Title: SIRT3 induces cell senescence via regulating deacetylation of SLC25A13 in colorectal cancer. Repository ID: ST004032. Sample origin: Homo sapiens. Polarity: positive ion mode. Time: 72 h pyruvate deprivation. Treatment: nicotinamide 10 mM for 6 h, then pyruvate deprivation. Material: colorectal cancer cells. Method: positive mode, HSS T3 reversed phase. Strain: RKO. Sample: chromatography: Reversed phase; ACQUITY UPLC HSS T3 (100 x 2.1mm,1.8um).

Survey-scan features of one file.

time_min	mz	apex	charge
4.09	127.075	4.1e5	-
4.10	213.122	9.2e5	-
4.10	204.122	3.2e5	-
4.10	237.090	3.1e5	-
4.12	424.100	2.7e6	1
4.12	264.143	6.9e5	-
4.15	103.039	2.8e6	-
4.15	85.065	1.6e6	-
4.16	221.058	2.0e6	1
4.16	205.063	1.3e6	-
4.18	290.133	4.2e5	-
4.18	243.040	3.6e5	-
4.18	156.101	3.3e5	-
4.21	332.074	1.7e6	-
4.24	182.984	2.7e6	-
4.24	159.027	1.2e6	-
4.24	115.036	9.2e5	-
4.24	283.031	7.4e5	-
4.24	171.062	6.1e5	-
4.24	149.940	3.4e5	-
4.24	164.947	3.3e5	-
4.24	652.049	3.3e5	-
4.25	345.000	1.0e6	-
4.25	192.979	6.1e5	-
4.27	87.064	3.5e5	-
4.29	124.039	1.9e6	-
4.31	140.070	6.9e5	-
4.31	169.096	3.8e5	-
4.33	131.070	5.7e5	-
4.33	278.571	3.7e5	-
4.35	364.115	8.2e5	-
4.35	270.144	3.7e5	-
4.37	113.060	1.0e6	-
4.37	113.030	3.7e5	-
4.40	176.037	2.3e6	1
4.40	215.138	7.2e5	-
4.40	239.148	4.0e5	-
4.41	156.138	4.2e5	-
4.44	424.100	2.5e6	1
4.44	372.543	7.2e5	2
4.44	114.031	5.4e5	-
4.46	380.110	6.0e5	-
4.46	95.024	4.0e5	-
4.47	489.144	2.0e6	1
4.47	343.992	1.9e6	-
4.47	542.055	9.0e5	1
4.47	511.126	8.3e5	1
4.47	281.079	5.9e5	-
4.47	88.023	3.6e5	-
4.49	85.029	2.9e6	-
4.49	96.008	1.3e6	-
4.49	113.031	5.1e5	-
4.49	329.028	4.5e5	-
4.50	133.049	9.6e5	-
4.50	260.159	7.4e5	-
4.50	288.202	6.7e5	-
4.50	113.030	4.6e5	-
4.50	264.049	3.2e5	-
4.53	241.154	4.8e5	-
4.56	102.055	4.1e6	-
4.59	322.075	1.3e6	1
4.62	338.100	2.6e6	1
4.62	348.069	1.1e6	1
4.64	322.105	1.4e6	1
4.68	233.148	4.5e5	-
4.71	118.086	3.5e6	-
4.71	103.075	1.4e6	-
4.73	240.108	8.3e5	-
4.84	174.075	5.0e5	-
4.85	125.986	3.4e5	-
4.85	305.097	3.1e5	-
4.88	167.069	4.5e5	-
4.88	188.054	4.4e5	-
4.90	102.091	4.5e6	-
4.90	169.085	3.3e5	-
4.91	191.971	3.7e5	-
4.94	87.081	3.1e6	-
4.98	88.023	3.2e5	-
5.00	154.086	5.3e5	-
5.00	437.132	5.2e5	-
5.00	141.090	3.9e5	-
5.02	192.086	1.5e6	-
5.05	259.091	5.8e5	-
5.05	163.059	4.8e5	-
5.05	164.056	4.7e5	-
5.05	191.048	4.0e5	-
5.12	258.053	1.5e6	1
5.12	276.064	4.6e5	-
5.15	228.097	5.0e5	-
5.25	314.122	1.0e6	1
5.25	88.023	3.3e5	-
5.30	153.955	1.6e6	-
5.30	129.054	1.3e6	-
5.30	102.970	9.0e5	-
5.30	97.008	3.4e5	-
5.33	128.053	4.3e5	-
5.34	135.945	2.7e6	-
5.34	202.070	3.6e5	-
5.36	140.070	7.3e5	-
5.36	221.091	4.7e5	-
